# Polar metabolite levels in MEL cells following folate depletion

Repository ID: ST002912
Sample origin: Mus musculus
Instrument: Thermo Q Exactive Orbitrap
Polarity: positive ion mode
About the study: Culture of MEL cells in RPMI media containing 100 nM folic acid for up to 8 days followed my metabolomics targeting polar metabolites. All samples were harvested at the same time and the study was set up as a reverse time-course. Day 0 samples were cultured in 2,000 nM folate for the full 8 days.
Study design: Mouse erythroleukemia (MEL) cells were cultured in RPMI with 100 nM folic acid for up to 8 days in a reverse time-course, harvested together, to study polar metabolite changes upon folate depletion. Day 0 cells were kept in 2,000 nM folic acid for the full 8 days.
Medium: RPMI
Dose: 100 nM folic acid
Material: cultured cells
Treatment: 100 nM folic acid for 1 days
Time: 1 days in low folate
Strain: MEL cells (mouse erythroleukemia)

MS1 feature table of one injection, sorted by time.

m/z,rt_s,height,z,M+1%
681.483,190,7.9e4,-,-
120.065,190,7.1e4,-,-
286.103,190,6.8e4,-,-
455.178,190,6.3e4,-,-
246.133,190,5.6e4,-,-
760.619,190,5.4e4,-,-
141.066,192,6.2e4,-,-
288.180,192,5.4e4,-,-
144.065,193,2.6e5,-,-
270.154,193,1.9e5,-,-
170.117,193,1.6e5,-,-
139.018,193,1.4e5,-,-
357.059,193,1.4e5,-,-
97.076,193,1.2e5,-,-
250.093,193,1.1e5,-,-
188.128,193,1.0e5,-,-
239.175,193,9.9e4,-,-
211.200,193,7.8e4,-,-
261.217,193,6.5e4,-,-
261.121,193,5.3e4,-,-
161.092,195,5.6e5,-,-
164.067,195,1.8e5,-,-
298.186,195,1.5e5,-,-
188.092,195,9.1e4,-,-
199.049,195,7.1e4,-,-
228.123,196,6.6e4,-,-
187.071,198,5.5e4,-,-
240.180,199,6.1e4,-,-
182.077,201,2.3e5,-,-
157.028,201,1.4e5,-,-
259.128,201,1.2e5,-,-
198.055,201,1.2e5,-,-
196.154,201,5.8e4,-,-
102.055,201,5.7e4,-,-
159.061,201,5.3e4,-,-
148.043,202,1.9e5,-,-
141.051,202,1.6e5,-,-
284.233,202,1.3e5,-,-
161.050,202,9.2e4,-,-
184.097,202,7.5e4,-,-
179.060,202,6.6e4,-,-
263.139,202,6.5e4,-,-
206.048,202,6.4e4,-,-
189.179,202,5.7e4,-,-
228.232,203,2.3e5,-,-
180.044,203,1.0e5,-,-
246.133,203,5.6e4,-,-
169.058,205,7.0e4,-,-
550.629,205,6.5e4,-,-
184.133,205,5.4e4,-,-
126.066,206,6.8e4,-,-
243.206,206,5.9e4,-,-
147.076,208,7.0e5,-,-
142.620,208,1.4e5,-,-
281.295,208,6.9e4,-,-
300.091,208,6.9e4,-,-
752.556,208,5.6e4,-,-
159.168,208,5.6e4,-,-
185.092,209,7.7e5,1,8
210.079,209,1.4e5,-,-
257.153,209,7.0e4,-,-
212.149,209,6.3e4,-,-
421.335,209,5.9e4,-,-
126.128,209,5.5e4,-,-
614.482,209,5.3e4,-,-
157.072,211,6.6e4,-,-
117.066,211,6.0e4,-,-
78.956,211,5.7e4,-,-
679.509,211,5.6e4,-,-
752.516,211,5.6e4,-,-
255.137,212,1.1e5,-,-
211.200,212,6.9e4,-,-
206.048,212,6.1e4,-,-
769.554,212,6.0e4,-,-
377.145,214,3.5e5,-,-
145.097,214,1.6e5,-,-
775.602,214,6.3e4,-,-
394.134,214,5.7e4,-,-
84.620,214,5.3e4,-,-
248.237,215,8.4e4,-,-
716.557,215,7.5e4,-,-
317.113,215,7.2e4,-,-
238.180,215,5.3e4,-,-
137.046,217,6.4e5,-,-
100.039,217,5.4e5,-,-
283.103,217,3.2e5,1,12
121.040,217,2.0e5,-,-
328.161,217,1.1e5,-,-
149.013,217,8.0e4,-,-
199.049,217,7.7e4,-,-
292.175,217,7.7e4,-,-
156.138,217,7.2e4,-,-
389.239,217,6.7e4,-,-
850.783,217,6.0e4,-,-
258.170,217,5.7e4,-,-
173.038,217,5.5e4,-,-
378.149,217,6.9e4,-,-
229.154,218,4.3e5,1,14
170.073,218,1.3e5,-,-
167.081,218,1.3e5,-,-
134.060,218,8.8e4,-,-
196.077,218,7.2e4,-,-
233.157,220,3.4e5,-,-
112.095,220,7.6e4,-,-
180.102,220,5.4e4,-,-
139.050,221,2.9e5,-,-
171.078,221,9.9e4,-,-
648.461,221,7.5e4,-,-
257.153,221,6.5e4,-,-
146.027,223,1.1e5,-,-
233.149,223,7.2e4,-,-
250.051,223,5.9e4,-,-
300.155,223,5.6e4,-,-
720.551,223,5.5e4,-,-
752.516,224,5.4e4,-,-
128.953,225,3.2e5,-,-
119.126,225,7.9e4,-,-
194.997,225,5.7e4,-,-
271.074,226,7.7e5,1,13
312.130,226,9.9e4,-,-
112.076,227,6.6e4,-,-
230.175,227,6.4e4,-,-
143.040,227,6.3e4,-,-
850.783,227,5.8e4,-,-
231.097,227,5.7e4,-,-
812.671,227,5.5e4,-,-
130.086,227,5.5e4,-,-
299.054,227,5.4e4,-,-
78.956,227,5.4e4,-,-
344.181,227,5.3e4,-,-
150.055,228,3.4e5,-,-
124.039,228,1.8e5,-,-
709.515,228,1.6e5,-,-
130.059,228,1.4e5,-,-
217.064,228,1.3e5,-,-
254.160,228,1.3e5,-,-
241.093,228,8.3e4,-,-
745.557,228,5.8e4,-,-
340.348,228,5.4e4,-,-
146.081,231,5.9e4,-,-
238.093,233,1.9e5,-,-
209.102,233,1.8e5,-,-
183.168,233,9.0e4,-,-
226.128,233,6.3e4,-,-
757.555,233,5.8e4,-,-
153.051,233,5.3e4,-,-
144.927,234,1.7e5,-,-
304.259,234,1.2e5,-,-
164.092,234,1.0e5,-,-
137.071,234,5.4e4,-,-
796.620,236,5.6e4,-,-
157.072,236,5.5e4,-,-
172.116,237,5.5e5,-,-
157.170,237,1.9e5,-,-
184.133,237,7.2e4,-,-
269.161,240,7.9e4,-,-
227.102,240,5.6e4,-,-
245.113,242,1.7e5,-,-
180.102,242,7.6e4,-,-
119.085,242,5.6e4,-,-
464.206,242,5.5e4,-,-
229.097,243,3.0e5,-,-
272.124,243,1.4e5,-,-
140.082,243,1.2e5,-,-
207.124,243,9.8e4,-,-
165.113,243,8.9e4,-,-
137.082,243,8.5e4,-,-
262.201,243,8.1e4,-,-
125.107,243,7.1e4,-,-
357.213,243,5.3e4,-,-
319.197,245,2.4e5,-,-
274.139,245,1.4e5,-,-
364.136,245,1.2e5,-,-
249.164,245,6.2e4,-,-
306.119,245,6.1e4,-,-
256.227,245,6.0e4,-,-
211.169,245,5.8e4,-,-
114.055,245,5.5e4,-,-
203.183,245,5.3e4,-,-
704.579,246,5.7e4,-,-
257.153,247,6.6e4,-,-
251.077,249,2.1e5,-,-
141.066,249,6.0e4,-,-
209.154,249,5.7e4,-,-
296.135,250,9.4e4,-,-
157.097,250,6.5e4,-,-
180.087,252,1.9e5,-,-
249.062,252,6.6e4,-,-
211.169,252,6.2e4,-,-
349.208,252,8.7e4,-,-
172.097,253,1.4e5,-,-
140.057,253,7.8e4,-,-
112.050,255,2.0e5,-,-
203.103,256,5.1e5,-,-
288.082,256,4.7e5,1,13
339.345,256,4.0e5,-,-
258.108,256,3.6e5,-,-
152.057,256,2.9e5,-,-
219.134,256,9.8e4,-,-
316.150,256,8.4e4,-,-
